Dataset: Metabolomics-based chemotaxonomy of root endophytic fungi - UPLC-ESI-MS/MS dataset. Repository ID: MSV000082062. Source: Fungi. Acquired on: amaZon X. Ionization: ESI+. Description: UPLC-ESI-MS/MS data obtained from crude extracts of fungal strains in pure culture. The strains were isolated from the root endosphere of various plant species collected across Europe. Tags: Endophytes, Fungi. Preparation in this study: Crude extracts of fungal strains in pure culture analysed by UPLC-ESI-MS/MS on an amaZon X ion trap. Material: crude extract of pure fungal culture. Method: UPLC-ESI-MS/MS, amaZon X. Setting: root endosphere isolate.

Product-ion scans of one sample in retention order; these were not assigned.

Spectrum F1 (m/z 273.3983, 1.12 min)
{"mass_to_charge": [255.071,245.083,199.069,159.100,175.078,227.078,187.114,254.063,173.030,213.064],
 "h": [10000,9238,6016,5981,5400,5161,2603,1948,1732,1603]}

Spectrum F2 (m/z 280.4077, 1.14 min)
{"mass_to_charge": [208.048,261.026,262.095,209.020,161.034,205.049,179.037,263.215,187.020,163.056],
 "h": [10000,1849,1571,1438,1420,1400,1368,1339,1320,1318]}

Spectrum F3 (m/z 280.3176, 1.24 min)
{"mass_to_charge": [208.048,177.056,161.011,179.089,187.026,176.091,192.001,205.006,262.046,220.023],
 "h": [10000,1996,1984,1741,1588,1539,1328,1327,1232,1160]}

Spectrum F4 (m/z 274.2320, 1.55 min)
{"mass_to_charge": [242.030,256.028,243.035,257.076,206.959],
 "h": [10000,1289,1125,410,232]}

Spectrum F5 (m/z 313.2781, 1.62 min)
{"mass_to_charge": [295.175,296.018,257.136,221.108,294.954,151.063,294.206,171.022,244.022,266.147],
 "h": [10000,9927,8525,6372,6050,6011,4832,4136,3992,3887]}

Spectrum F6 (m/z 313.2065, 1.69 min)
{"mass_to_charge": [294.980,295.985,109.116,279.178,256.273,278.205,162.116,288.687,165.173,163.148],
 "h": [10000,9951,9102,6909,6396,6196,5107,5034,5000,4956]}

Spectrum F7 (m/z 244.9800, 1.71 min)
{"mass_to_charge": [215.092,201.063,120.122,217.055,226.089,216.074,227.093,199.079,225.018,225.229],
 "h": [10000,5532,4822,3350,3093,2128,1945,1661,1522,1460]}

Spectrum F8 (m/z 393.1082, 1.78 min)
{"mass_to_charge": [268.139,279.074,269.166,373.144,374.281,149.022,265.089,376.268,375.132,241.020],
 "h": [10000,3350,3232,2917,2664,2434,2390,2263,2006,1833]}

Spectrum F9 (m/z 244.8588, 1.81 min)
{"mass_to_charge": [215.137,225.037,227.056,226.052,120.128,203.118,199.085,201.090,217.156,186.241],
 "h": [10000,5112,4062,2771,2583,2549,2457,2053,1979,1759]}

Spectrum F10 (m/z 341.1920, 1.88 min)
{"mass_to_charge": [322.129,265.156,304.369,286.149,165.147,261.091,295.018,324.943,321.233,189.176],
 "h": [10000,7271,6558,6426,6289,5894,5522,5454,5444,5352]}

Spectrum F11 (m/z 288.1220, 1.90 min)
{"mass_to_charge": [269.984,242.140,187.174,226.909,199.967,148.140,230.069,100.085,246.137,260.109],
 "h": [10000,9448,6636,6274,4719,4519,4431,4302,4160,4072]}

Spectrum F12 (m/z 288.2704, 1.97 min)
{"mass_to_charge": [200.105,185.081,187.137,268.967,270.985,227.166,270.144,230.959,259.028,271.160],
 "h": [10000,9546,9448,7588,6445,6304,5854,5830,5503,5005]}

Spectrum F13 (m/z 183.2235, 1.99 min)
{"mass_to_charge": [163.082,153.112,123.084,140.053,164.083,165.116,136.084,117.084,109.145],
 "h": [10000,2747,1573,1481,959,814,637,499,299]}

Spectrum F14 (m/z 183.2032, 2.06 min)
{"mass_to_charge": [165.053,163.011,153.088,113.865,164.053,135.022,121.021,141.896],
 "h": [10000,8726,6045,3469,3438,2969,2739,1144]}

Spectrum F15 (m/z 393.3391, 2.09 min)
{"mass_to_charge": [268.113,267.080,269.119,376.290,371.113,374.120,258.958,170.112,309.279,375.918],
 "h": [10000,3313,2795,2396,2169,2080,1990,1964,1868,1863]}

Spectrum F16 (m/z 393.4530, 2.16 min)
{"mass_to_charge": [268.117,269.155,335.138,376.269,251.102,375.191,149.007,374.830,199.082,366.229],
 "h": [10000,8984,3152,3118,2617,2211,2078,1956,1946,1862]}

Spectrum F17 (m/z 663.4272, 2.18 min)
{"mass_to_charge": [607.334,551.231,495.309,608.302,552.264,551.786,643.930,647.384,496.255,645.910],
 "h": [10000,6777,3896,2426,2080,1140,1124,1007,789,767]}

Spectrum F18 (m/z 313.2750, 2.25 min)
{"mass_to_charge": [277.129,255.986,299.927,293.763,297.115,137.052,200.897,295.125,307.866,238.037],
 "h": [10000,8726,8560,8091,7646,6211,6040,5059,5024,4978]}

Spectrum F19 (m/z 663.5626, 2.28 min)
{"mass_to_charge": [551.294,607.284,496.157,552.272,608.350,495.192,497.228,645.875,509.459,627.722],
 "h": [10000,9990,3015,2800,2209,1539,913,887,867,762]}

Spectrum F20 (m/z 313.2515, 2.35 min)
{"mass_to_charge": [293.037,295.968,297.090,294.119,123.075,295.298,237.117,271.241,109.141,295.052],
 "h": [10000,9434,8579,8418,7954,7603,6406,5425,5288,5249]}

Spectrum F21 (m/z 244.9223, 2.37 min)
{"mass_to_charge": [215.062,120.062,225.034,217.073,227.085,209.039,201.035,172.956,196.993,226.168],
 "h": [10000,7422,6514,5552,4211,3618,2639,2510,2112,2083]}

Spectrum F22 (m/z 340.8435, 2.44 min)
{"mass_to_charge": [265.217,322.217,293.818,338.398,324.206,137.101,121.140,259.022,277.155,161.056],
 "h": [10000,9438,5376,5137,3926,3809,3684,3525,3508,3108]}

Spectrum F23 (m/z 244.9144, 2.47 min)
{"mass_to_charge": [215.078,120.079,209.099,216.122,197.036,225.083,186.148,183.110,187.197,200.967],
 "h": [10000,4602,3745,3406,3323,3171,2808,2578,2551,2233]}

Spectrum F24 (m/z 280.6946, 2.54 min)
{"mass_to_charge": [187.049,179.101,208.031,202.059,161.072,263.193,177.051,261.123,243.190,205.060],
 "h": [10000,9849,9517,8335,6138,6045,5698,4871,4858,4775]}

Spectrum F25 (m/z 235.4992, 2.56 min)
{"mass_to_charge": [175.042,217.060,189.052,157.103,159.017,190.051,174.126,190.900,202.053,207.035],
 "h": [10000,9326,8755,7256,6431,6055,5566,5415,5415,4924]}

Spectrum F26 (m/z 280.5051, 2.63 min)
{"mass_to_charge": [208.026,243.102,263.130,202.066,261.988,180.057,179.012,190.956,178.081,260.997],
 "h": [10000,7026,6475,5493,4697,4409,4238,4160,4099,3972]}

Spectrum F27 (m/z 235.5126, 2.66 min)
{"mass_to_charge": [217.014,189.156,159.075,151.080,175.064,152.964,206.024,157.945,193.108,101.022],
 "h": [10000,5503,4836,4346,3391,3142,2661,2532,2408,2126]}

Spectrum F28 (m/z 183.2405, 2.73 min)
{"mass_to_charge": [157.897,141.880,137.053,121.119,109.035,163.213,140.023,165.021,163.817,162.988],
 "h": [10000,9810,7446,6592,4360,4338,3296,2357,2316,2030]}

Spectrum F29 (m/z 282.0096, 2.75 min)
{"mass_to_charge": [208.037,179.051,205.061,187.040,247.251,263.083,177.043,163.072,161.025,265.179],
 "h": [10000,4978,4075,3081,2981,1730,1708,1678,1639,1604]}

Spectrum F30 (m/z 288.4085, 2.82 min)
{"mass_to_charge": [228.050,271.035,242.193,200.103,227.104,184.102,199.181,232.085,230.011,228.279],
 "h": [10000,6548,5454,5317,5195,3691,3521,3384,3240,2749]}
